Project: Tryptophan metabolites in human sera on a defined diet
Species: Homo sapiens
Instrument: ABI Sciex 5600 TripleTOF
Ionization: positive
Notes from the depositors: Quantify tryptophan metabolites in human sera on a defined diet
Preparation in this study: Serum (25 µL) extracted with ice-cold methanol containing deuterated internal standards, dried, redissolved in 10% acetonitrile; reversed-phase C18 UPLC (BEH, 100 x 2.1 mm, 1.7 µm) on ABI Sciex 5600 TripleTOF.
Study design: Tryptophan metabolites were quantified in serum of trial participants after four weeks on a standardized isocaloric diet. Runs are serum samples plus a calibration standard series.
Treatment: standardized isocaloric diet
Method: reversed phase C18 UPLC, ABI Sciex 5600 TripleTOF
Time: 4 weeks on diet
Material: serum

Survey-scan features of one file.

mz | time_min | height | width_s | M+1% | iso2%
413.315 | 0.77 | 4.7e2 | 23 | - | -
136.060 | 0.77 | 3.6e2 | 9 | - | -
449.064 | 0.77 | 2.6e2 | 14 | 25 | -
287.102 | 0.77 | 2.0e2 | 14 | - | -
389.326 | 0.77 | 1.3e2 | 11 | - | -
233.124 | 0.77 | 1.2e2 | 14 | - | -
393.127 | 0.77 | 9.8e1 | 11 | - | -
301.115 | 0.77 | 8.0e1 | 16 | - | -
193.056 | 0.77 | 7.0e1 | 11 | - | -
309.238 | 0.77 | 6.7e1 | 9 | - | -
183.130 | 0.77 | 4.3e1 | 21 | - | -
313.071 | 0.81 | 6.8e2 | 16 | - | -
421.320 | 0.81 | 1.6e2 | 14 | - | -
180.092 | 0.81 | 6.8e1 | 14 | - | -
304.295 | 0.81 | 5.9e1 | 11 | - | -
395.085 | 0.85 | 4.1e2 | 14 | - | -
343.064 | 0.85 | 1.9e2 | 14 | - | -
381.066 | 0.85 | 1.7e2 | 16 | - | -
214.077 | 0.85 | 1.5e2 | 16 | - | -
207.074 | 0.85 | 1.3e2 | 11 | - | -
310.948 | 0.88 | 7.0e2 | 11 | - | -
258.927 | 0.88 | 4.8e2 | 11 | - | -
462.916 | 0.88 | 3.7e2 | 11 | - | -
472.046 | 0.88 | 3.0e2 | 11 | - | -
394.921 | 0.88 | 3.0e2 | 11 | - | -
404.050 | 0.88 | 2.7e2 | 14 | - | -
361.825 | 0.88 | 1.7e2 | 11 | - | -
245.074 | 0.88 | 1.4e2 | 14 | - | -
326.923 | 0.88 | 1.1e2 | 11 | - | -
213.097 | 0.88 | 9.3e1 | 18 | - | -
190.931 | 0.88 | 8.4e1 | 11 | - | -
235.081 | 0.92 | 2.9e2 | 16 | - | -
219.049 | 0.96 | 7.9e2 | 7 | - | -
263.042 | 0.96 | 4.3e2 | 7 | - | -
320.074 | 0.96 | 2.2e2 | 7 | - | -
177.105 | 0.96 | 1.2e2 | 25 | - | -
138.065 | 1.00 | 7.7e2 | 11 | - | -
166.099 | 1.00 | 7.2e2 | 11 | - | -
148.074 | 1.00 | 5.8e2 | 7 | - | -
85.035 | 1.00 | 5.4e2 | 11 | - | -
161.112 | 1.00 | 7.2e1 | 18 | - | -
252.105 | 1.04 | 6.1e2 | 7 | - | -
186.130 | 1.04 | 5.5e2 | 7 | - | -
326.154 | 1.04 | 3.8e2 | 14 | - | -
69.038 | 1.04 | 1.6e2 | 9 | - | -
257.102 | 1.04 | 1.2e2 | 11 | - | -
168.080 | 1.04 | 5.2e1 | 25 | - | -
148.110 | 1.08 | 5.5e2 | 9 | - | -
120.075 | 1.08 | 5.1e2 | 11 | - | -
278.154 | 1.08 | 4.5e2 | 9 | - | -
219.070 | 1.08 | 3.5e2 | 9 | - | -
298.085 | 1.08 | 2.1e2 | 14 | - | -
279.125 | 1.08 | 1.7e2 | 14 | - | -
53.016 | 1.08 | 1.5e2 | 9 | - | -
185.980 | 1.08 | 9.1e1 | 9 | - | -
187.076 | 1.11 | 7.6e2 | 11 | 16 | -
158.976 | 1.11 | 3.7e2 | 11 | - | -
130.977 | 1.11 | 3.3e2 | 7 | - | -
112.965 | 1.11 | 2.5e2 | 9 | - | -
225.282 | 1.11 | 1.7e2 | 14 | - | -
129.065 | 1.11 | 1.3e2 | 14 | - | -
117.945 | 1.11 | 1.2e2 | 14 | - | -
68.016 | 1.15 | 6.6e2 | 9 | - | -
60.048 | 1.15 | 4.6e2 | 11 | - | -
96.968 | 1.15 | 4.5e2 | 9 | - | -
56.052 | 1.15 | 3.0e2 | 9 | - | -
102.063 | 1.15 | 2.6e2 | 9 | - | -
89.946 | 1.15 | 1.3e2 | 16 | - | -
178.140 | 1.15 | 8.2e1 | 21 | - | -
118.131 | 1.15 | 7.2e1 | 18 | - | -
65.997 | 1.19 | 5.5e2 | 7 | - | -
62.022 | 1.19 | 4.7e2 | 7 | - | -
152.069 | 1.19 | 3.3e2 | 9 | - | -
91.060 | 1.23 | 3.0e2 | 12 | - | -
159.042 | 1.23 | 2.7e2 | 18 | - | -
148.059 | 1.23 | 2.3e2 | 7 | - | -
95.057 | 1.23 | 2.0e2 | 9 | - | -
121.075 | 1.23 | 9.8e1 | 12 | - | -
113.044 | 1.27 | 4.1e2 | 12 | - | -
195.136 | 1.27 | 1.1e2 | 28 | - | -
223.088 | 1.27 | 9.8e1 | 18 | - | -
355.108 | 1.27 | 7.9e1 | 16 | - | -
102.099 | 1.27 | 6.6e1 | 51 | - | -
253.145 | 1.31 | 1.5e2 | 23 | - | -
175.009 | 1.31 | 1.1e2 | 18 | - | -
134.119 | 1.31 | 7.6e1 | 16 | - | -
120.091 | 1.31 | 7.3e1 | 41 | - | -
189.975 | 1.31 | 3.6e1 | 21 | - | -
160.112 | 1.31 | 3.6e1 | 9 | - | -
291.102 | 1.34 | 2.9e2 | 14 | - | -
215.038 | 1.34 | 2.4e2 | 9 | - | -
311.056 | 1.34 | 1.8e2 | 7 | - | -
369.393 | 1.34 | 1.5e2 | 25 | - | -
256.996 | 1.34 | 1.3e2 | 16 | - | -
307.079 | 1.34 | 1.2e2 | 16 | - | -
237.021 | 1.34 | 1.1e2 | 11 | - | -
466.506 | 1.34 | 6.0e1 | 23 | - | -
155.195 | 1.34 | 4.7e1 | 9 | - | -
125.107 | 1.34 | 4.3e1 | 46 | - | -
231.109 | 1.38 | 2.0e2 | 23 | - | -
70.070 | 1.38 | 3.9e1 | 18 | - | -
154.099 | 1.42 | 2.0e2 | 21 | - | -
371.363 | 1.46 | 5.6e1 | 34 | - | -
131.130 | 1.46 | 4.9e1 | 41 | - | -
201.105 | 1.46 | 4.2e1 | 9 | - | -
168.119 | 1.46 | 3.9e1 | 25 | - | -
136.035 | 1.50 | 4.1e1 | 21 | - | -
152.072 | 1.54 | 1.4e2 | 9 | - | -
114.064 | 1.54 | 1.1e2 | 14 | - | -
181.070 | 1.54 | 1.1e2 | 14 | - | -
384.348 | 1.54 | 9.2e1 | 32 | 37 | -
465.506 | 1.54 | 7.0e1 | 32 | - | -
282.313 | 1.54 | 6.3e1 | 18 | - | -
158.168 | 1.54 | 4.6e1 | 14 | - | -
68.016 | 1.57 | 7.7e2 | 62 | - | -
84.050 | 1.57 | 5.2e2 | 12 | 8 | -
225.281 | 1.57 | 3.5e2 | 14 | - | -
351.343 | 1.57 | 1.9e2 | 9 | - | -
279.124 | 1.57 | 1.8e2 | 18 | - | -
371.143 | 1.57 | 1.6e2 | 55 | 28 | -
129.029 | 1.57 | 1.4e2 | 11 | - | -
101.031 | 1.57 | 1.3e2 | 9 | - | -
381.320 | 1.57 | 1.3e2 | 16 | - | -
253.206 | 1.57 | 7.7e1 | 14 | - | -
135.056 | 1.57 | 7.0e1 | 44 | - | -
171.164 | 1.57 | 6.4e1 | 25 | - | -
235.125 | 1.57 | 6.1e1 | 16 | - | -
137.935 | 1.57 | 5.9e1 | 46 | - | -
199.191 | 1.57 | 5.7e1 | 14 | - | -
119.096 | 1.57 | 5.3e1 | 32 | - | -
204.110 | 1.57 | 5.2e1 | 18 | - | -
227.164 | 1.57 | 5.2e1 | 18 | - | -
167.088 | 1.57 | 5.2e1 | 21 | - | -
125.069 | 1.57 | 5.1e1 | 16 | - | -
105.078 | 1.57 | 3.8e1 | 25 | - | -
221.209 | 1.57 | 3.8e1 | 23 | - | -
115.085 | 1.57 | 3.7e1 | 18 | - | -
83.091 | 1.57 | 3.0e1 | 32 | - | -
215.038 | 1.61 | 3.1e2 | 16 | - | -
352.354 | 1.61 | 2.8e2 | 16 | - | -
160.149 | 1.61 | 2.5e2 | 9 | - | -
269.117 | 1.61 | 1.7e2 | 11 | - | -
139.015 | 1.61 | 1.3e2 | 14 | - | -
150.943 | 1.61 | 1.1e2 | 53 | - | -
313.178 | 1.61 | 1.1e2 | 39 | - | -
138.066 | 1.61 | 1.1e2 | 14 | - | -
114.101 | 1.61 | 1.0e2 | 34 | - | -
219.128 | 1.61 | 8.6e1 | 14 | - | -
258.161 | 1.61 | 8.3e1 | 11 | - | -
111.017 | 1.61 | 8.3e1 | 18 | - | -
355.114 | 1.61 | 8.1e1 | 14 | - | -
127.159 | 1.61 | 6.8e1 | 28 | - | -
143.096 | 1.61 | 6.4e1 | 23 | - | -
75.049 | 1.61 | 6.0e1 | 101 | - | -
170.134 | 1.61 | 5.5e1 | 18 | - | -
199.057 | 1.61 | 5.3e1 | 11 | - | -
159.060 | 1.61 | 4.9e1 | 32 | - | -
97.036 | 1.61 | 4.6e1 | 23 | - | -
274.124 | 1.61 | 3.9e1 | 14 | - | -
162.093 | 1.61 | 3.6e1 | 18 | - | -
55.057 | 1.61 | 3.1e1 | 37 | - | -
163.055 | 1.61 | 2.5e1 | 14 | - | -
127.050 | 1.65 | 3.0e2 | 28 | - | -
391.331 | 1.65 | 2.9e2 | 14 | - | -
136.052 | 1.65 | 2.4e2 | 9 | - | -
201.975 | 1.65 | 2.0e2 | 14 | - | -
145.063 | 1.65 | 1.9e2 | 25 | - | -
126.066 | 1.65 | 1.8e2 | 83 | - | -
184.116 | 1.65 | 1.5e2 | 9 | - | -
171.097 | 1.65 | 1.4e2 | 21 | - | -
162.128 | 1.65 | 1.3e2 | 11 | - | -
109.110 | 1.65 | 1.2e2 | 44 | - | -
229.094 | 1.65 | 1.2e2 | 11 | - | -
197.111 | 1.65 | 1.2e2 | 21 | - | -
135.128 | 1.65 | 1.2e2 | 9 | - | -
204.143 | 1.65 | 1.1e2 | 14 | - | -
141.176 | 1.65 | 1.1e2 | 18 | - | -
231.201 | 1.65 | 1.1e2 | 14 | - | -
137.074 | 1.65 | 1.1e2 | 16 | - | -
158.097 | 1.65 | 1.1e2 | 25 | - | -
98.068 | 1.65 | 1.1e2 | 9 | - | -
188.109 | 1.65 | 1.1e2 | 14 | - | -
316.172 | 1.65 | 9.9e1 | 18 | - | -
85.107 | 1.65 | 9.6e1 | 14 | - | -
355.147 | 1.65 | 8.8e1 | 14 | - | -
212.114 | 1.65 | 8.8e1 | 14 | - | -
172.150 | 1.65 | 8.7e1 | 25 | - | -
167.123 | 1.65 | 8.6e1 | 9 | - | -
96.052 | 1.65 | 8.5e1 | 53 | - | -
171.080 | 1.65 | 8.3e1 | 7 | - | -
180.084 | 1.65 | 8.1e1 | 16 | - | -
297.292 | 1.65 | 8.0e1 | 18 | - | -
156.081 | 1.65 | 7.9e1 | 51 | - | -
281.955 | 1.65 | 7.8e1 | 14 | - | -
95.093 | 1.65 | 7.8e1 | 41 | - | -
230.167 | 1.65 | 7.6e1 | 18 | - | -
161.113 | 1.65 | 7.6e1 | 41 | - | -
358.240 | 1.65 | 7.5e1 | 14 | - | -
195.134 | 1.65 | 7.5e1 | 18 | - | -
248.176 | 1.65 | 7.3e1 | 11 | - | -
281.083 | 1.65 | 7.2e1 | 16 | - | -
143.119 | 1.65 | 7.2e1 | 11 | - | -
93.077 | 1.65 | 7.1e1 | 16 | - | -
257.277 | 1.65 | 6.9e1 | 23 | - | -
210.109 | 1.65 | 6.7e1 | 14 | - | -
159.130 | 1.65 | 6.7e1 | 14 | - | -
121.039 | 1.65 | 6.6e1 | 28 | - | -
211.165 | 1.65 | 6.3e1 | 14 | - | -
131.095 | 1.65 | 6.1e1 | 23 | - | -
97.108 | 1.65 | 5.6e1 | 28 | - | -
196.119 | 1.65 | 5.6e1 | 18 | - | -
100.119 | 1.65 | 5.3e1 | 30 | - | -
171.130 | 1.65 | 5.2e1 | 9 | - | -
162.073 | 1.65 | 5.1e1 | 18 | - | -
97.072 | 1.65 | 4.8e1 | 44 | - | -
182.083 | 1.65 | 4.5e1 | 30 | - | -
283.293 | 1.65 | 4.5e1 | 34 | - | -
123.091 | 1.65 | 4.4e1 | 30 | - | -
251.191 | 1.65 | 3.2e1 | 16 | - | -
208.154 | 1.65 | 2.9e1 | 14 | - | -
154.063 | 1.69 | 1.3e2 | 18 | - | -
87.050 | 1.69 | 1.2e2 | 11 | - | -
151.126 | 1.69 | 9.8e1 | 25 | - | -
157.113 | 1.69 | 5.8e1 | 25 | - | -
133.042 | 1.69 | 5.3e1 | 23 | - | -
84.087 | 1.69 | 4.1e1 | 21 | - | -
193.179 | 1.69 | 3.6e1 | 16 | - | -
337.061 | 1.69 | 3.4e1 | 18 | - | -
118.132 | 1.73 | 1.6e2 | 25 | - | -
224.094 | 1.73 | 1.1e2 | 23 | - | -
141.082 | 1.73 | 8.8e1 | 21 | - | -
130.134 | 1.73 | 3.2e1 | 21 | - | -
132.076 | 1.80 | 2.4e2 | 21 | - | -
341.135 | 1.80 | 2.3e2 | 25 | - | -
110.069 | 1.80 | 2.0e2 | 28 | - | -
194.139 | 1.80 | 1.5e2 | 23 | - | -
108.052 | 1.80 | 1.3e2 | 16 | - | -
181.104 | 1.80 | 1.3e2 | 32 | - | -
181.142 | 1.80 | 9.2e1 | 23 | - | -
203.991 | 1.80 | 8.3e1 | 11 | - | -
116.118 | 1.80 | 7.9e1 | 21 | - | -
88.083 | 1.80 | 6.9e1 | 9 | - | -
99.125 | 1.80 | 6.8e1 | 23 | - | -
154.142 | 1.80 | 5.4e1 | 7 | - | -
100.048 | 1.84 | 4.8e1 | 51 | - | -
279.123 | 1.88 | 2.8e2 | 14 | - | -
192.051 | 1.88 | 2.4e2 | 12 | - | -
217.128 | 1.88 | 1.8e2 | 9 | - | -
270.308 | 1.88 | 1.8e2 | 18 | - | -
128.081 | 1.88 | 1.6e2 | 9 | - | -
107.915 | 1.88 | 1.4e2 | 32 | - | -
239.263 | 1.88 | 1.3e2 | 14 | - | -
158.169 | 1.88 | 1.2e2 | 9 | - | -
155.195 | 1.88 | 1.2e2 | 7 | - | -
185.112 | 1.88 | 1.1e2 | 30 | - | -
101.070 | 1.88 | 1.1e2 | 12 | - | -
130.084 | 1.88 | 1.1e2 | 14 | - | -
85.034 | 1.88 | 1.0e2 | 25 | - | -
185.208 | 1.88 | 8.9e1 | 25 | - | -
335.061 | 1.88 | 8.5e1 | 7 | - | -
115.062 | 1.88 | 8.0e1 | 37 | - | -
159.126 | 1.88 | 7.1e1 | 9 | - | -
128.053 | 1.88 | 6.6e1 | 23 | - | -
149.059 | 1.88 | 5.7e1 | 23 | - | -
135.093 | 1.88 | 5.4e1 | 51 | - | -
197.174 | 1.88 | 5.2e1 | 23 | - | -
133.113 | 1.88 | 4.3e1 | 28 | - | -
111.089 | 1.88 | 3.9e1 | 41 | - | -
142.136 | 1.88 | 3.3e1 | 23 | - | -
165.106 | 1.96 | 8.3e1 | 12 | - | -
56.015 | 1.96 | 3.8e1 | 60 | - | -
71.053 | 1.96 | 2.2e1 | 23 | - | -
135.939 | 2.00 | 1.3e2 | 30 | - | -
184.080 | 2.00 | 8.2e1 | 14 | - | -
137.109 | 2.00 | 3.5e1 | 18 | - | -
148.111 | 2.00 | 3.4e1 | 16 | - | -
162.074 | 2.03 | 6.3e2 | 9 | - | -
148.946 | 2.03 | 3.0e2 | 41 | - | -
367.192 | 2.03 | 2.7e2 | 9 | - | -
133.941 | 2.03 | 2.7e2 | 44 | - | -
145.045 | 2.03 | 2.4e2 | 9 | - | -
369.393 | 2.03 | 1.3e2 | 18 | - | -
220.086 | 2.03 | 1.2e2 | 14 | - | -
170.097 | 2.03 | 1.0e2 | 41 | - | -
177.072 | 2.03 | 8.6e1 | 14 | - | -
176.946 | 2.03 | 8.4e1 | 23 | - | -
367.342 | 2.03 | 8.1e1 | 28 | - | -
178.104 | 2.03 | 6.3e1 | 11 | - | -
169.212 | 2.03 | 6.1e1 | 21 | - | -
172.994 | 2.03 | 4.9e1 | 14 | - | -
159.129 | 2.03 | 4.5e1 | 14 | - | -
136.087 | 2.07 | 3.4e2 | 7 | - | -
94.072 | 2.07 | 2.9e2 | 11 | - | -
174.072 | 2.07 | 1.4e2 | 9 | - | -
121.111 | 2.07 | 6.6e1 | 18 | - | -
97.072 | 2.07 | 4.6e1 | 14 | - | -
129.081 | 2.11 | 6.1e2 | 48 | - | -
225.281 | 2.11 | 4.9e2 | 18 | 20 | -
186.974 | 2.11 | 2.9e2 | 11 | - | -
131.941 | 2.11 | 2.8e2 | 16 | - | -
80.055 | 2.11 | 2.6e2 | 51 | - | -
217.130 | 2.11 | 2.4e2 | 11 | - | -
180.119 | 2.11 | 2.3e2 | 7 | - | -
192.053 | 2.11 | 2.2e2 | 11 | - | -
146.074 | 2.11 | 2.2e2 | 11 | - | -
205.108 | 2.11 | 2.2e2 | 30 | - | -
118.132 | 2.11 | 2.1e2 | 16 | - | -
163.102 | 2.11 | 2.0e2 | 9 | - | -
335.161 | 2.11 | 1.9e2 | 11 | - | -
465.499 | 2.11 | 1.8e2 | 25 | - | -
98.992 | 2.11 | 1.8e2 | 18 | - | -
190.127 | 2.11 | 1.8e2 | 14 | - | -
146.041 | 2.11 | 1.7e2 | 14 | - | -
59.052 | 2.11 | 1.7e2 | 60 | - | -
201.977 | 2.11 | 1.7e2 | 34 | - | -
351.344 | 2.11 | 1.6e2 | 16 | - | -
466.505 | 2.11 | 1.6e2 | 14 | - | -
140.002 | 2.11 | 1.5e2 | 7 | - | -
143.096 | 2.11 | 1.5e2 | 12 | - | -
371.360 | 2.11 | 1.4e2 | 28 | - | -
189.978 | 2.11 | 1.4e2 | 9 | - | -
153.107 | 2.11 | 1.4e2 | 18 | - | -
144.079 | 2.11 | 1.4e2 | 11 | - | -
158.131 | 2.11 | 1.4e2 | 11 | - | -
99.052 | 2.11 | 1.4e2 | 69 | - | -
253.206 | 2.11 | 1.4e2 | 7 | - | -
151.053 | 2.11 | 1.3e2 | 9 | - | -
150.070 | 2.11 | 1.3e2 | 9 | - | -
168.080 | 2.11 | 1.2e2 | 21 | - | -
222.138 | 2.11 | 1.2e2 | 21 | - | -
184.997 | 2.11 | 1.2e2 | 14 | - | -
140.084 | 2.11 | 1.1e2 | 51 | - | -
355.151 | 2.11 | 1.1e2 | 14 | - | -
113.142 | 2.11 | 1.1e2 | 28 | - | -
381.324 | 2.11 | 1.1e2 | 16 | - | -
191.955 | 2.11 | 1.0e2 | 25 | - | -
150.034 | 2.11 | 1.0e2 | 11 | - | -
135.129 | 2.11 | 9.9e1 | 9 | - | -
107.094 | 2.11 | 9.1e1 | 21 | - | -
392.333 | 2.11 | 9.0e1 | 30 | - | -
127.159 | 2.11 | 9.0e1 | 30 | - | -
125.071 | 2.11 | 8.9e1 | 32 | - | -
85.108 | 2.11 | 8.4e1 | 21 | - | -
138.105 | 2.11 | 8.3e1 | 28 | - | -
327.115 | 2.11 | 8.2e1 | 25 | - | -
158.097 | 2.11 | 7.9e1 | 14 | - | -
102.021 | 2.11 | 7.8e1 | 14 | - | -
142.099 | 2.11 | 7.4e1 | 48 | - | -
171.095 | 2.11 | 7.4e1 | 34 | - | -
115.049 | 2.11 | 7.3e1 | 14 | - | -
88.083 | 2.11 | 6.7e1 | 9 | - | -
141.081 | 2.11 | 6.4e1 | 25 | - | -
179.090 | 2.11 | 6.0e1 | 18 | - | -
196.116 | 2.11 | 6.0e1 | 25 | - | -
191.098 | 2.11 | 5.1e1 | 9 | - | -
87.950 | 2.11 | 4.8e1 | 14 | - | -
173.096 | 2.15 | 4.6e2 | 9 | - | -
61.043 | 2.15 | 3.3e2 | 32 | - | -
113.973 | 2.15 | 2.6e2 | 18 | - | -
313.179 | 2.15 | 2.0e2 | 30 | - | -
155.017 | 2.15 | 1.7e2 | 16 | - | -
55.937 | 2.15 | 1.4e2 | 16 | - | -
156.980 | 2.15 | 1.3e2 | 16 | - | -
383.338 | 2.15 | 1.2e2 | 23 | - | -
112.085 | 2.15 | 7.9e1 | 44 | - | -
169.139 | 2.15 | 4.8e1 | 14 | - | -
207.196 | 2.15 | 4.1e1 | 16 | - | -
262.042 | 2.19 | 4.3e2 | 7 | - | -
97.974 | 2.19 | 2.9e2 | 14 | - | -
203.993 | 2.19 | 2.7e2 | 12 | - | -
98.969 | 2.19 | 2.2e2 | 14 | - | -
115.974 | 2.19 | 2.0e2 | 12 | - | -
189.025 | 2.19 | 1.8e2 | 9 | - | -
152.085 | 2.19 | 1.5e2 | 9 | - | -
114.101 | 2.19 | 1.5e2 | 18 | - | -
147.127 | 2.19 | 1.3e2 | 7 | - | -
155.194 | 2.19 | 9.9e1 | 21 | - | -
180.083 | 2.19 | 9.4e1 | 18 | - | -
172.149 | 2.19 | 9.2e1 | 14 | - | -
126.979 | 2.19 | 8.3e1 | 16 | - | -
179.122 | 2.19 | 8.0e1 | 14 | - | -
174.974 | 2.19 | 5.1e1 | 18 | - | -
100.120 | 2.19 | 4.0e1 | 16 | - | -
169.111 | 2.23 | 1.5e2 | 21 | - | -
172.113 | 2.23 | 8.0e1 | 78 | - | -
124.050 | 2.23 | 7.2e1 | 55 | - | -
117.065 | 2.23 | 5.7e1 | 18 | - | -
123.128 | 2.23 | 5.2e1 | 18 | - | -
119.717 | 2.26 | 6.5e2 | 7 | - | -
91.061 | 2.26 | 2.9e2 | 11 | - | -
148.090 | 2.26 | 2.5e2 | 9 | - | -
77.044 | 2.26 | 2.2e2 | 12 | - | -
93.077 | 2.26 | 2.1e2 | 12 | - | -
118.075 | 2.26 | 1.7e2 | 12 | - | -
182.099 | 2.26 | 1.7e2 | 25 | - | -
271.295 | 2.26 | 1.5e2 | 18 | - | -
105.078 | 2.26 | 1.0e2 | 14 | - | -
250.066 | 2.26 | 8.2e1 | 18 | - | -
155.122 | 2.26 | 6.0e1 | 30 | - | -
249.080 | 2.34 | 1.3e2 | 18 | - | -
